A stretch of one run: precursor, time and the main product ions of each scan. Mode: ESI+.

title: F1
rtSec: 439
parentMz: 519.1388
mz: [80.947, 91.057, 115.964, 136.921, 147.067, 149.047, 150.049, 167.054, 183.148, 218.977, 219.136, 240.985, 281.051, 299.061, 300.056, 301.061, 326.963, 344.982, 360.273, 415.038, 417.049, 442.488]
ab: [20, 29, 23, 21, 25, 74, 21, 35, 19, 20, 19, 20, 43, 100, 30, 19, 40, 28, 25, 33, 22, 20]

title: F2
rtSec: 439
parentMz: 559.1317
mz: [75.045, 207.033, 209.017, 223.064, 224.064, 225.042, 225.057, 226.040, 227.038, 268.997, 286.010, 299.061, 300.071, 301.063, 355.076, 356.074, 357.068, 371.101, 372.106, 373.101, 375.094, 559.131]
ab: [3, 2, 4, 8, 6, 7, 6, 5, 7, 3, 2, 3, 3, 5, 4, 3, 14, 5, 3, 6, 3, 100]

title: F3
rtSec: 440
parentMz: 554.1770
mz: [191.000, 207.032, 208.033, 209.012, 223.064, 225.043, 226.044, 227.031, 248.991, 267.002, 281.052, 282.050, 283.030, 285.012, 297.084, 299.063, 355.071, 356.070, 357.071, 371.102, 372.107, 373.095]
ab: [24, 37, 9, 17, 93, 82, 16, 9, 11, 22, 24, 11, 18, 34, 14, 55, 100, 34, 10, 81, 27, 12]

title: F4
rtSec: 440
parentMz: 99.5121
mz: [75.924, 78.001, 78.999, 83.996, 87.004, 87.061, 87.888, 88.002, 89.001, 93.057, 96.006, 97.009, 98.002]
ab: [4, 7, 21, 12, 35, 6, 6, 67, 6, 3, 14, 100, 19]

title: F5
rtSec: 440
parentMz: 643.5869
mz: [118.997, 119.997, 121.011, 122.019, 123.041, 136.984, 137.006, 138.991, 149.051, 153.006, 155.017, 156.999, 167.110, 171.014, 204.139, 226.050, 237.110, 277.056, 356.775, 391.303, 407.292, 643.586]
ab: [14, 15, 39, 28, 14, 14, 100, 16, 18, 34, 31, 18, 16, 38, 18, 15, 15, 15, 14, 37, 21, 84]

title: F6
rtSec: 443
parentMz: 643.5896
mz: [85.100, 115.067, 118.993, 121.013, 123.012, 137.009, 153.004, 154.000, 154.081, 156.018, 171.018, 211.965, 266.964, 267.992, 331.168, 376.906, 387.274, 391.308, 392.315, 515.958, 641.939, 643.587]
ab: [19, 18, 27, 93, 27, 60, 86, 18, 18, 35, 36, 17, 20, 17, 17, 21, 20, 69, 26, 28, 28, 100]

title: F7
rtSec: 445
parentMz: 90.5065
mz: [78.996, 82.996, 85.022, 87.003, 88.005]
ab: [26, 19, 44, 100, 24]

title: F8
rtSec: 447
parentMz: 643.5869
mz: [95.100, 121.016, 137.011, 139.022, 155.020, 169.028, 171.010, 181.081, 195.106, 221.112, 221.897, 255.116, 257.125, 299.085, 310.232, 391.304, 407.296, 437.219, 493.105, 562.372, 641.467, 643.591]
ab: [13, 43, 34, 13, 23, 12, 24, 12, 19, 12, 12, 12, 13, 13, 14, 60, 13, 13, 13, 16, 14, 100]

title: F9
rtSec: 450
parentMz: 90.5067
mz: [76.016, 78.998, 87.002, 88.006, 88.023, 89.001]
ab: [43, 100, 64, 76, 85, 63]

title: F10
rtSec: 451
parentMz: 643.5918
mz: [89.070, 93.070, 119.000, 121.016, 135.029, 137.008, 153.004, 154.003, 160.979, 168.037, 171.017, 173.013, 222.212, 307.156, 309.204, 312.220, 314.802, 386.739, 391.308, 407.302, 446.763, 643.597]
ab: [17, 19, 19, 48, 17, 98, 19, 30, 22, 22, 94, 26, 18, 19, 19, 24, 21, 18, 68, 28, 24, 100]

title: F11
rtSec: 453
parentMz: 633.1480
mz: [107.092, 132.961, 144.075, 151.150, 186.919, 193.087, 205.018, 209.039, 221.986, 224.030, 226.127, 227.049, 242.029, 285.019, 302.928, 308.798, 357.067, 431.083, 443.203, 477.415, 512.408, 633.149]
ab: [8, 6, 6, 7, 11, 8, 7, 6, 6, 8, 12, 9, 7, 8, 7, 7, 32, 6, 7, 6, 6, 100]

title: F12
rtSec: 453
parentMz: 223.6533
mz: [90.044, 98.020, 100.973, 102.951, 105.037, 114.955, 115.962, 116.969, 125.055, 126.061, 139.925, 163.042, 176.124, 177.976, 184.964, 185.130, 202.102, 203.138, 207.030, 212.146, 221.082, 221.148]
ab: [18, 14, 21, 25, 14, 27, 22, 13, 13, 15, 13, 14, 16, 17, 15, 13, 14, 35, 16, 53, 13, 100]

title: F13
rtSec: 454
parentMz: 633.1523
mz: [81.064, 117.963, 159.976, 165.095, 191.008, 209.014, 211.010, 225.051, 228.048, 282.062, 287.007, 295.003, 302.091, 312.898, 315.116, 337.111, 355.068, 361.062, 371.100, 401.474, 475.050, 633.152]
ab: [10, 13, 11, 12, 12, 11, 10, 15, 11, 12, 20, 11, 11, 14, 13, 17, 11, 11, 16, 12, 11, 100]

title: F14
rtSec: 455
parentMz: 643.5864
mz: [104.982, 120.995, 121.013, 122.998, 137.004, 139.018, 153.005, 155.022, 171.016, 174.016, 195.100, 222.011, 237.108, 278.837, 300.159, 365.123, 366.136, 371.086, 391.308, 394.944, 432.678, 643.593]
ab: [22, 26, 26, 17, 45, 14, 68, 34, 64, 14, 17, 14, 26, 15, 17, 14, 25, 17, 30, 15, 18, 100]

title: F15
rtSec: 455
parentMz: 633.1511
mz: [99.042, 195.097, 223.064, 226.042, 235.894, 284.030, 299.070, 300.065, 302.117, 303.198, 314.045, 335.140, 353.364, 354.280, 356.067, 373.098, 433.094, 433.508, 446.220, 574.300, 580.194, 633.151]
ab: [11, 12, 26, 25, 11, 12, 14, 11, 12, 14, 11, 12, 22, 11, 17, 15, 14, 11, 15, 12, 14, 100]

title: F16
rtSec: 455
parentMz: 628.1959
mz: [123.079, 137.005, 154.006, 167.053, 191.003, 207.031, 223.067, 225.045, 226.041, 266.998, 269.830, 281.048, 285.003, 299.057, 300.058, 355.067, 356.076, 371.097, 391.316, 448.733, 584.980, 585.534]
ab: [20, 18, 23, 22, 22, 56, 61, 93, 22, 19, 20, 37, 32, 85, 30, 58, 28, 100, 46, 19, 20, 21]

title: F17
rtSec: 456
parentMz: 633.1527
mz: [123.044, 151.043, 167.054, 185.828, 198.119, 212.970, 224.068, 227.024, 227.052, 227.939, 228.022, 281.145, 297.146, 299.061, 301.064, 331.215, 355.069, 373.101, 429.084, 431.079, 458.109, 633.150]
ab: [15, 21, 30, 15, 17, 18, 19, 15, 28, 19, 20, 15, 17, 28, 17, 17, 26, 17, 26, 17, 15, 100]

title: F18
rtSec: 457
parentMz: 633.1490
mz: [155.087, 209.039, 223.063, 224.066, 225.048, 226.050, 228.096, 313.208, 357.073, 358.072, 358.144, 359.786, 373.094, 421.229, 433.263, 455.338, 470.280, 475.253, 551.882, 631.322, 631.436, 633.152]
ab: [9, 9, 24, 18, 10, 9, 10, 12, 16, 9, 10, 11, 14, 9, 11, 10, 10, 10, 9, 16, 12, 100]

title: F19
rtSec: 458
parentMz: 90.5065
mz: [84.947, 87.003, 88.004, 88.024, 89.002]
ab: [82, 84, 82, 100, 68]

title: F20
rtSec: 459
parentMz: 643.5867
mz: [89.058, 109.079, 119.001, 121.014, 123.041, 137.008, 138.002, 153.001, 155.017, 171.015, 172.884, 191.957, 264.033, 320.030, 337.100, 383.338, 391.306, 443.497, 606.877, 613.299, 631.394, 643.585]
ab: [21, 13, 13, 100, 18, 76, 13, 41, 24, 34, 20, 13, 13, 15, 28, 16, 38, 22, 16, 13, 15, 57]

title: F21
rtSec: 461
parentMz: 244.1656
mz: [79.055, 97.105, 100.972, 101.974, 105.067, 115.955, 116.966, 124.087, 126.965, 132.966, 147.086, 159.012, 159.097, 176.124, 203.139, 207.258, 212.143, 212.876, 215.889, 220.913, 221.150, 238.873]
ab: [11, 13, 26, 11, 11, 16, 15, 50, 13, 11, 14, 13, 15, 13, 20, 15, 100, 11, 11, 18, 74, 11]

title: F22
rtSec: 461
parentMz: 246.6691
mz: [100.972, 101.059, 111.042, 113.935, 118.966, 124.084, 130.984, 134.978, 148.090, 155.001, 171.117, 176.097, 194.141, 202.133, 203.144, 211.878, 212.142, 213.158, 219.875, 221.150, 222.142, 239.108]
ab: [5, 5, 5, 7, 5, 14, 6, 6, 6, 7, 7, 8, 23, 6, 7, 7, 51, 6, 6, 100, 7, 6]

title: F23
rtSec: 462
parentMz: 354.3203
mz: [75.025, 77.004, 79.011, 93.035, 95.016, 97.100, 99.063, 103.057, 113.077, 117.072, 129.072, 131.089, 143.088, 147.086, 149.102, 158.024, 209.086, 313.293, 314.305, 329.283, 331.308, 332.312]
ab: [41, 43, 12, 19, 43, 22, 16, 12, 15, 28, 12, 100, 23, 20, 31, 14, 14, 51, 13, 15, 94, 15]

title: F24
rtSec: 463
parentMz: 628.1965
mz: [121.015, 149.046, 191.001, 207.029, 223.067, 225.045, 227.039, 250.969, 267.000, 267.996, 283.053, 285.010, 286.008, 299.063, 355.070, 356.077, 357.056, 371.103, 391.308, 429.095, 445.121, 625.338]
ab: [26, 51, 34, 29, 71, 96, 30, 27, 42, 24, 26, 35, 38, 84, 100, 56, 31, 76, 42, 38, 38, 25]

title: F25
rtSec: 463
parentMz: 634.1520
mz: [105.036, 137.129, 197.080, 209.011, 225.045, 232.851, 237.025, 277.213, 300.063, 331.271, 333.197, 355.093, 356.074, 358.087, 405.168, 432.100, 444.250, 459.360, 527.244, 619.452, 632.320, 634.150]
ab: [8, 7, 9, 8, 9, 7, 7, 10, 7, 9, 10, 7, 7, 8, 9, 10, 7, 7, 8, 10, 16, 100]

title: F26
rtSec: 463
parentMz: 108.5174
mz: [75.945, 76.015, 77.999, 86.006, 87.004, 88.005, 90.948, 95.010, 96.008, 97.010, 98.012, 101.007, 106.017]
ab: [5, 10, 43, 28, 94, 19, 7, 12, 100, 48, 16, 8, 32]

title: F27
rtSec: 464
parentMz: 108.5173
mz: [77.997, 81.937, 87.004, 88.003, 89.901, 96.010, 97.012, 97.934, 98.012, 105.002, 106.012]
ab: [6, 4, 100, 5, 5, 59, 11, 3, 12, 6, 5]

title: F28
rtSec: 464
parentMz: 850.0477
mz: [173.010, 228.915, 245.938, 246.923, 368.291, 368.792, 371.110, 378.823, 451.950, 460.978, 497.728, 515.426, 515.925, 516.422, 516.925, 523.420, 543.980, 575.696, 675.985, 807.996, 809.002, 846.482]
ab: [6, 11, 18, 11, 9, 10, 6, 6, 6, 6, 5, 8, 9, 6, 10, 8, 6, 6, 14, 100, 19, 6]

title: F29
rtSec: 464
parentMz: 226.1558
mz: [83.084, 84.960, 95.087, 104.025, 115.962, 127.976, 140.063, 141.004, 148.992, 160.963, 161.975, 173.031, 173.972, 176.120, 181.977, 184.886, 185.128, 186.987, 205.138, 207.033, 212.144, 221.149]
ab: [26, 32, 16, 21, 24, 19, 17, 19, 19, 18, 24, 17, 18, 19, 16, 17, 46, 21, 19, 32, 66, 100]

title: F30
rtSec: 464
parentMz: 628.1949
mz: [137.010, 167.052, 171.012, 207.032, 209.018, 223.065, 224.067, 225.044, 226.049, 268.980, 281.053, 282.054, 285.011, 299.064, 301.069, 355.023, 355.069, 356.065, 371.097, 373.099, 391.306, 625.234]
ab: [40, 15, 16, 17, 15, 54, 22, 85, 14, 19, 21, 17, 24, 42, 15, 13, 100, 24, 47, 23, 19, 14]

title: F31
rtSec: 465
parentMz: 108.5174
mz: [77.998, 81.934, 82.995, 86.006, 87.005, 89.000, 95.013, 96.009, 97.010, 97.989, 98.010, 100.120, 106.016]
ab: [61, 9, 29, 13, 81, 14, 10, 100, 13, 8, 16, 5, 43]

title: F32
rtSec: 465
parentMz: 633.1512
mz: [133.966, 176.866, 179.005, 181.081, 211.011, 222.937, 265.023, 282.055, 283.047, 299.070, 300.063, 301.067, 302.070, 341.162, 355.088, 357.008, 357.067, 371.109, 373.101, 430.812, 488.215, 633.156]
ab: [6, 8, 8, 10, 6, 6, 7, 9, 9, 8, 8, 10, 7, 7, 7, 6, 11, 6, 19, 6, 7, 100]

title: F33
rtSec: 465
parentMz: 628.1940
mz: [91.059, 137.009, 171.015, 191.001, 207.036, 209.009, 223.065, 224.072, 225.043, 226.044, 248.981, 266.998, 267.971, 281.054, 285.011, 299.066, 355.072, 356.073, 371.100, 429.093, 467.257, 625.322]
ab: [27, 18, 53, 27, 31, 22, 72, 26, 75, 27, 17, 63, 17, 20, 30, 100, 97, 96, 81, 27, 18, 27]

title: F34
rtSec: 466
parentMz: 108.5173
mz: [78.001, 81.069, 82.997, 86.005, 87.004, 88.003, 96.009, 98.014, 99.010, 100.009, 106.015]
ab: [11, 8, 11, 12, 100, 12, 85, 44, 11, 11, 11]

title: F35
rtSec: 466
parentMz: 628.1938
mz: [137.008, 171.011, 191.001, 223.064, 224.069, 225.041, 226.043, 265.016, 268.002, 281.049, 285.010, 297.084, 299.060, 301.064, 355.073, 356.066, 359.028, 371.107, 372.100, 429.085, 625.312, 625.354]
ab: [42, 20, 53, 100, 22, 91, 24, 32, 28, 44, 48, 40, 71, 34, 81, 37, 30, 71, 68, 38, 39, 29]

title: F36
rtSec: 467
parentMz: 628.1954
mz: [91.056, 195.097, 208.032, 223.065, 224.071, 225.042, 248.985, 266.022, 267.003, 281.054, 285.009, 286.018, 287.009, 297.082, 299.063, 341.018, 355.074, 356.071, 371.098, 372.097, 429.081, 445.121]
ab: [22, 16, 22, 57, 33, 73, 20, 15, 24, 26, 58, 17, 19, 24, 82, 15, 68, 18, 100, 16, 18, 24]

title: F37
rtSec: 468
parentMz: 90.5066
mz: [78.997, 79.017, 79.996, 83.995, 85.025, 86.005, 87.005, 88.004, 88.999]
ab: [18, 21, 29, 9, 41, 14, 37, 100, 27]

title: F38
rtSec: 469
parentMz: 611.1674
mz: [168.056, 178.965, 191.002, 207.030, 209.025, 223.064, 225.052, 268.979, 285.012, 286.008, 295.115, 297.083, 299.067, 301.074, 355.071, 356.069, 357.073, 359.025, 371.103, 373.078, 429.099, 609.367]
ab: [29, 37, 29, 50, 27, 71, 30, 49, 31, 64, 33, 31, 76, 25, 73, 58, 40, 44, 100, 46, 49, 97]

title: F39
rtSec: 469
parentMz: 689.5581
mz: [99.059, 121.014, 123.039, 137.010, 138.009, 153.000, 157.017, 285.009, 331.303, 366.775, 367.775, 378.269, 378.775, 430.088, 431.083, 522.910, 523.911, 524.411, 524.913, 525.412, 644.599, 686.646]
ab: [23, 64, 21, 41, 23, 43, 26, 23, 61, 34, 30, 24, 25, 32, 24, 58, 37, 41, 100, 49, 32, 21]

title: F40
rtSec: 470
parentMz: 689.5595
mz: [77.007, 121.012, 137.007, 197.007, 223.059, 267.004, 331.302, 332.305, 355.070, 366.760, 368.262, 376.267, 377.763, 523.411, 523.913, 524.361, 524.414, 524.915, 525.402, 644.597, 686.640, 687.981]
ab: [38, 50, 45, 34, 35, 36, 92, 56, 42, 37, 33, 37, 52, 100, 58, 31, 87, 72, 52, 77, 58, 33]

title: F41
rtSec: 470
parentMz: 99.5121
mz: [77.999, 78.998, 87.005, 88.005, 88.996, 96.010, 96.976, 97.010, 98.005]
ab: [4, 12, 26, 61, 6, 17, 4, 100, 12]

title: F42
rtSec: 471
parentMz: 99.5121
mz: [77.997, 78.998, 79.018, 83.939, 83.997, 84.992, 86.985, 87.004, 88.004, 88.998, 92.950, 92.999, 96.011, 97.009, 97.051, 98.008]
ab: [4, 18, 4, 3, 5, 5, 4, 11, 97, 7, 2, 4, 11, 100, 5, 29]

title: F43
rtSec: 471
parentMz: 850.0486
mz: [163.969, 175.988, 223.134, 224.074, 227.928, 228.912, 237.103, 245.937, 246.921, 249.902, 369.291, 429.098, 515.416, 515.929, 516.927, 563.971, 655.977, 675.985, 807.912, 807.998, 809.005, 809.085]
ab: [4, 4, 4, 4, 6, 6, 5, 11, 6, 4, 4, 4, 9, 11, 7, 5, 5, 5, 7, 100, 19, 4]

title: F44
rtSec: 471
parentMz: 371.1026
mz: [91.058, 99.063, 151.107, 197.224, 248.990, 285.009, 299.060, 303.032, 313.287, 331.306, 351.271, 355.071, 356.076, 357.043, 357.076, 359.278, 359.756, 368.299, 368.794, 369.287, 369.390, 369.429]
ab: [23, 14, 15, 14, 21, 100, 20, 14, 24, 90, 14, 54, 21, 19, 20, 30, 16, 23, 22, 17, 26, 15]

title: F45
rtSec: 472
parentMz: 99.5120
mz: [76.017, 77.961, 78.999, 79.020, 83.997, 85.021, 87.004, 88.004, 89.001, 91.008, 92.945, 92.993, 94.946, 96.009, 97.009, 97.068, 98.007]
ab: [3, 3, 11, 3, 6, 3, 11, 58, 12, 2, 2, 5, 3, 7, 100, 3, 21]

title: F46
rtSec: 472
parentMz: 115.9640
mz: [92.948, 92.999, 93.953, 94.945, 98.963, 99.967, 104.947, 115.964]
ab: [13, 8, 3, 5, 6, 8, 8, 100]

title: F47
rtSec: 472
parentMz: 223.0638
mz: [100.972, 112.971, 118.969, 132.965, 134.979, 156.984, 158.978, 159.910, 165.130, 167.083, 178.967, 187.968, 191.002, 192.993, 196.979, 199.953, 200.974, 207.036, 209.019, 210.010, 211.010, 221.154]
ab: [22, 23, 22, 22, 22, 30, 23, 24, 25, 30, 48, 32, 100, 41, 28, 28, 25, 48, 33, 34, 26, 23]

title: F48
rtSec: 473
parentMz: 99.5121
mz: [78.999, 80.001, 84.945, 87.003, 87.982, 88.004, 88.022, 89.003, 92.953, 96.008, 97.009, 98.007]
ab: [13, 9, 4, 29, 4, 28, 14, 7, 5, 8, 100, 20]

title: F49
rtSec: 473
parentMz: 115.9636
mz: [75.935, 76.931, 77.933, 84.927, 92.001, 92.949, 92.999, 110.955, 115.964]
ab: [9, 13, 8, 14, 10, 31, 12, 9, 100]

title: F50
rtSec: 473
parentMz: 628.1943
mz: [149.043, 207.033, 209.011, 223.064, 224.065, 225.043, 226.041, 248.987, 267.001, 281.050, 283.026, 285.012, 297.081, 299.061, 355.069, 356.070, 357.068, 371.102, 372.106, 373.092, 429.090, 445.119]
ab: [13, 49, 13, 57, 14, 49, 23, 12, 39, 23, 14, 30, 19, 55, 76, 23, 12, 100, 21, 18, 18, 23]

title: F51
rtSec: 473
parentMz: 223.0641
mz: [84.937, 100.972, 102.948, 117.018, 118.919, 125.964, 136.999, 148.949, 151.018, 171.021, 171.839, 174.970, 177.954, 191.003, 194.900, 199.009, 207.032, 208.954, 209.012, 209.940, 212.118, 223.064]
ab: [23, 21, 27, 23, 24, 26, 23, 24, 23, 21, 30, 23, 28, 92, 31, 27, 83, 28, 100, 28, 33, 96]

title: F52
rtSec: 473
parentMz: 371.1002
mz: [77.003, 77.015, 91.060, 95.016, 131.086, 133.015, 187.070, 225.044, 250.160, 266.994, 268.980, 285.012, 299.061, 313.297, 331.307, 332.303, 350.286, 355.072, 356.075, 359.282, 360.275, 368.295]
ab: [14, 14, 19, 32, 14, 24, 14, 19, 14, 19, 29, 47, 17, 31, 100, 28, 25, 47, 44, 22, 16, 23]

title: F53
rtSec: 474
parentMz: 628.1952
mz: [167.055, 207.033, 209.012, 223.065, 224.067, 225.043, 226.045, 250.971, 265.018, 267.000, 268.978, 281.054, 283.033, 285.008, 299.063, 355.069, 356.074, 359.032, 371.102, 372.103, 373.099, 429.089]
ab: [15, 40, 14, 72, 17, 100, 16, 16, 16, 39, 20, 29, 15, 52, 75, 84, 34, 14, 85, 25, 17, 28]

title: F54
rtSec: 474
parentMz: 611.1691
mz: [91.057, 149.045, 167.054, 209.015, 223.064, 224.067, 225.044, 267.002, 281.054, 285.010, 297.083, 299.062, 300.063, 355.072, 356.070, 357.071, 359.035, 371.102, 372.102, 373.104, 429.092, 609.362]
ab: [15, 12, 14, 10, 74, 16, 48, 33, 13, 40, 17, 37, 11, 100, 36, 20, 16, 80, 24, 16, 20, 20]

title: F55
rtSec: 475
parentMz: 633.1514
mz: [167.056, 207.032, 208.032, 223.063, 224.061, 225.045, 226.046, 227.041, 283.052, 287.008, 299.062, 299.083, 301.061, 355.071, 356.072, 357.068, 358.073, 371.101, 372.102, 373.099, 375.102, 633.152]
ab: [3, 3, 3, 2, 2, 5, 3, 3, 2, 3, 4, 3, 5, 5, 3, 7, 2, 6, 4, 7, 2, 100]

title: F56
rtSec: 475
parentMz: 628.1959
mz: [191.000, 207.033, 208.035, 223.064, 225.044, 226.043, 265.020, 266.999, 268.979, 281.052, 285.010, 297.083, 299.062, 355.072, 356.074, 357.070, 359.028, 371.102, 372.105, 373.100, 429.091, 445.121]
ab: [19, 47, 17, 64, 84, 18, 14, 44, 20, 22, 67, 17, 59, 96, 32, 15, 15, 100, 38, 19, 25, 17]

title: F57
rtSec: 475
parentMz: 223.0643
mz: [119.998, 136.001, 152.972, 152.999, 155.976, 164.987, 167.055, 178.969, 184.210, 191.002, 192.003, 192.997, 198.956, 200.970, 206.993, 207.035, 208.042, 209.012, 211.009, 212.146, 221.149, 223.066]
ab: [10, 9, 8, 10, 9, 13, 10, 9, 8, 100, 18, 10, 12, 18, 8, 37, 19, 86, 13, 11, 14, 74]

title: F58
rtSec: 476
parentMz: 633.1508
mz: [207.033, 223.064, 224.065, 225.042, 226.044, 266.999, 287.009, 297.084, 299.065, 300.063, 301.065, 355.072, 356.077, 357.068, 358.067, 371.101, 372.103, 373.099, 374.099, 431.086, 447.119, 633.151]
ab: [2, 5, 2, 4, 2, 2, 2, 3, 2, 2, 3, 6, 5, 8, 3, 3, 4, 7, 2, 2, 2, 100]

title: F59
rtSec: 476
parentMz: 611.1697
mz: [149.044, 167.057, 191.002, 207.032, 208.032, 223.065, 224.066, 225.044, 226.043, 267.001, 268.990, 285.011, 299.063, 355.071, 356.073, 357.067, 359.030, 371.102, 372.103, 373.092, 429.091, 609.363]
ab: [13, 11, 12, 20, 11, 56, 12, 52, 12, 40, 14, 48, 32, 100, 34, 15, 14, 59, 19, 12, 17, 12]

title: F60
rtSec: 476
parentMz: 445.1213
mz: [91.056, 123.039, 147.066, 149.046, 150.047, 162.969, 167.055, 175.055, 177.128, 223.065, 225.045, 226.040, 285.022, 324.973, 341.024, 343.999, 359.030, 360.030, 361.025, 405.288, 429.107, 430.088]
ab: [19, 10, 17, 20, 12, 7, 11, 7, 7, 9, 9, 8, 7, 13, 8, 9, 100, 36, 25, 8, 10, 7]

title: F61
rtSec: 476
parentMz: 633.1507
mz: [191.004, 207.033, 223.065, 225.046, 226.043, 227.040, 267.996, 268.986, 285.012, 287.008, 299.067, 301.060, 355.070, 356.071, 357.067, 358.072, 371.101, 372.105, 373.101, 374.102, 431.085, 633.152]
ab: [3, 2, 5, 5, 3, 2, 2, 2, 4, 3, 3, 3, 5, 4, 11, 3, 5, 3, 9, 2, 2, 100]

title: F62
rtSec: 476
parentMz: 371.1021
mz: [91.056, 95.017, 149.059, 169.037, 240.950, 248.994, 250.963, 265.018, 267.005, 268.978, 270.969, 283.031, 285.011, 286.011, 303.022, 313.288, 331.307, 355.071, 356.070, 359.288, 368.284, 371.102]
ab: [49, 13, 18, 11, 18, 11, 17, 21, 40, 37, 12, 12, 88, 11, 23, 11, 39, 100, 51, 14, 18, 13]

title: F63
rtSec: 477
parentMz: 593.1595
mz: [147.066, 149.046, 167.056, 221.086, 225.051, 239.095, 250.967, 266.998, 268.978, 281.050, 285.010, 286.006, 299.065, 344.981, 355.072, 356.074, 357.069, 371.099, 373.085, 415.032, 416.044, 489.053]
ab: [14, 11, 27, 14, 18, 27, 9, 42, 18, 26, 39, 9, 43, 13, 100, 39, 36, 10, 14, 13, 11, 16]

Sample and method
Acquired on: maXis
Run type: blank
Title: CMI - UVA Fecal Metabolomics 10.11.2018
Tags: CMI, GNPS, Fecal, Metabolomics
MassIVE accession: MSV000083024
